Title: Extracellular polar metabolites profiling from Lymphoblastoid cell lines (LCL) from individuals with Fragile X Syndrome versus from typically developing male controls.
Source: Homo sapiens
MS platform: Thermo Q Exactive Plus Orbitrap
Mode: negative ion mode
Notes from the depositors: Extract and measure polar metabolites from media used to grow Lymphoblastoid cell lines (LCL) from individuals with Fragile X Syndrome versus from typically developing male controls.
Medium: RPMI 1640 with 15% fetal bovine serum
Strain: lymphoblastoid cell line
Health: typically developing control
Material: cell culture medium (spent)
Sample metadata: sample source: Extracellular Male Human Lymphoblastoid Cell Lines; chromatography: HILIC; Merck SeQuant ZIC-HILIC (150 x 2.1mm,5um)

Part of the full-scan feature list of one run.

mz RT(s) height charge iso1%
90.008 317 1.2e6 - -
134.035 317 1.1e6 - -
88.996 317 9.8e5 - -
76.969 317 8.3e5 - -
198.078 317 6.2e5 - -
160.051 317 4.7e5 - -
109.039 318 2.3e6 - -
89.023 320 3.0e8 - -
132.055 320 2.4e6 - -
144.056 320 5.9e5 - -
209.948 323 1.1e6 1 12
115.919 323 7.0e5 - -
685.201 323 4.8e5 - -
146.965 324 3.5e6 - -
161.913 324 2.9e6 - -
129.037 324 7.2e5 - -
130.086 325 4.3e7 - -
94.979 325 3.3e6 - -
131.035 325 1.2e6 - -
93.033 330 7.6e5 - -
128.027 331 1.4e6 - -
213.012 331 7.7e5 - -
128.080 331 5.4e5 - -
106.040 334 1.1e7 - -
107.035 334 5.9e6 - -
83.024 334 2.6e6 - -
109.039 334 2.4e6 - -
91.029 334 1.6e6 - -
121.051 334 1.0e6 - -
122.035 334 9.1e5 - -
82.040 334 7.7e5 - -
110.035 334 6.2e5 - -
76.969 335 1.1e6 - -
150.016 335 1.0e6 - -
229.958 335 7.2e5 - -
128.049 335 4.8e5 - -
430.084 335 4.6e5 - -
227.960 336 2.4e7 - -
116.927 337 2.6e6 - -
228.960 337 2.3e6 1 18
129.031 337 1.9e6 - -
225.966 337 1.3e6 - -
128.034 338 5.2e8 1 6
126.904 338 2.3e6 - -
82.028 338 1.4e6 - -
279.060 341 3.3e6 - -
257.078 341 3.1e6 1 14
128.081 341 1.1e6 - -
128.042 341 9.2e5 - -
128.029 342 3.5e6 - -
128.038 342 3.4e6 1 16
98.023 342 1.3e6 - -
130.086 344 4.3e7 1 7
94.979 344 4.2e6 - -
128.030 344 2.4e6 - -
96.008 344 4.6e5 - -
76.969 345 1.1e6 - -
128.044 345 6.3e5 - -
128.019 345 6.2e5 - -
128.047 345 5.2e5 - -
127.988 348 4.7e5 - -
89.023 350 2.5e7 - -
213.012 350 8.0e5 - -
100.932 351 6.1e5 - -
106.040 352 7.2e6 - -
148.043 352 3.5e6 1 13
203.082 354 4.0e6 1 11
144.029 354 7.2e5 1 6
134.893 354 6.5e5 - -
126.019 354 5.2e5 - -
124.990 357 1.8e6 - -
131.035 357 1.3e6 1 7
118.040 357 9.3e5 1 6
121.051 357 7.1e5 - -
159.067 357 7.0e5 - -
122.035 358 6.9e5 - -
107.024 358 4.8e5 - -
189.040 360 5.4e6 1 8
106.040 362 4.6e6 - -
117.927 362 5.6e5 - -
121.049 365 1.3e6 1 5
220.975 367 9.8e5 - -
93.033 367 6.6e5 - -
106.040 368 5.8e6 - -
117.927 373 6.1e5 - -
82.028 373 5.3e5 - -
89.023 374 1.2e7 - -
80.964 378 6.0e5 - -
243.062 379 1.1e6 1 10
106.040 380 6.5e6 - -
157.051 383 1.0e6 - -
92.024 383 7.2e5 - -
151.025 384 8.0e6 1 5
150.017 384 5.6e5 - -
250.951 386 9.6e5 - -
107.035 387 4.7e6 1 5
109.039 387 1.5e6 - -
134.035 387 8.3e5 1 7
121.051 387 7.9e5 - -
120.056 387 7.8e5 - -
130.040 387 7.6e5 1 8
136.050 387 5.7e5 - -
175.062 387 4.8e5 1 11
82.028 388 5.7e5 - -
89.023 390 1.1e7 - -
93.033 390 6.8e5 - -
117.074 390 5.6e5 - -
116.070 396 1.3e7 - -
93.033 396 7.2e5 - -
89.023 397 8.7e6 - -
194.905 397 2.6e6 - -
121.051 404 5.2e5 - -
179.055 410 1.1e6 1 10
146.965 410 7.9e5 - -
105.018 410 6.4e5 - -
114.055 411 1.2e7 1 6
76.969 411 1.1e6 - -
93.033 411 6.9e5 - -
89.023 413 8.4e6 - -
250.986 413 5.0e5 - -
121.051 413 4.9e5 - -
383.123 413 9.4e5 1 20
180.066 414 9.6e6 1 10
151.060 414 1.7e6 1 6
117.927 414 5.9e5 - -
265.044 414 5.2e5 1 10
94.979 416 4.3e6 - -
202.048 416 4.8e5 1 11
136.050 422 4.6e5 - -
132.056 423 1.4e6 - -
116.927 424 5.7e6 - -
117.927 424 7.1e5 - -
80.915 427 2.9e6 - -
78.917 427 2.6e6 - -
242.052 427 5.6e5 - -
135.029 429 1.4e7 1 5
323.079 429 1.6e6 1 12
132.056 429 9.3e5 - -
101.023 429 6.3e5 - -
278.981 430 1.0e6 1 9
116.070 430 9.1e5 - -
87.007 430 5.5e5 - -
322.083 430 4.6e5 - -
258.982 432 3.1e6 1 7
93.033 432 6.7e5 - -
85.028 432 4.8e5 - -
178.843 433 1.4e6 - -
180.841 433 1.3e6 - -
80.915 434 4.3e6 - -
78.917 434 3.7e6 - -
89.023 436 1.2e7 - -
161.045 436 7.2e6 1 7
94.979 436 5.0e6 - -
113.023 436 2.7e6 1 6
130.086 436 1.7e6 - -
101.023 436 1.2e6 1 4
71.012 436 1.1e6 - -
143.034 436 8.8e5 1 9
125.023 436 6.9e5 - -
85.028 436 6.8e5 - -
138.889 437 4.9e5 - -
78.917 439 3.4e6 - -
137.891 439 1.7e6 - -
128.034 439 1.1e6 - -
335.050 439 6.6e5 1 10
98.965 439 5.2e5 - -
134.894 440 4.3e7 - -
215.032 440 3.5e7 1 7
136.891 440 1.5e7 - -
106.040 440 6.4e6 - -
135.894 440 5.1e6 - -
179.055 440 3.4e6 1 6
107.035 440 3.3e6 - -
132.899 440 2.3e6 - -
132.056 440 1.9e6 - -
173.092 440 6.3e5 - -
105.045 440 5.0e5 - -
167.020 442 2.5e7 1 5
165.004 442 6.7e5 - -
342.912 442 6.5e5 - -
162.841 443 5.6e6 - -
367.105 443 3.6e6 1 13
166.012 443 9.3e5 1 21
366.109 443 8.6e5 - -
92.927 443 7.6e5 - -
209.787 443 7.1e5 - -
131.035 444 1.2e6 - -
208.789 444 9.7e5 - -
206.791 444 7.0e5 - -
210.786 444 5.4e5 - -
207.789 444 4.7e5 - -
165.040 446 2.0e6 - -
114.030 446 6.5e5 - -
283.030 446 1.5e6 - -
319.007 446 5.0e5 1 18
96.968 447 3.8e6 - -
132.867 447 6.0e5 - -
136.876 447 5.7e5 - -
92.927 449 1.1e6 - -
138.874 449 6.1e5 - -
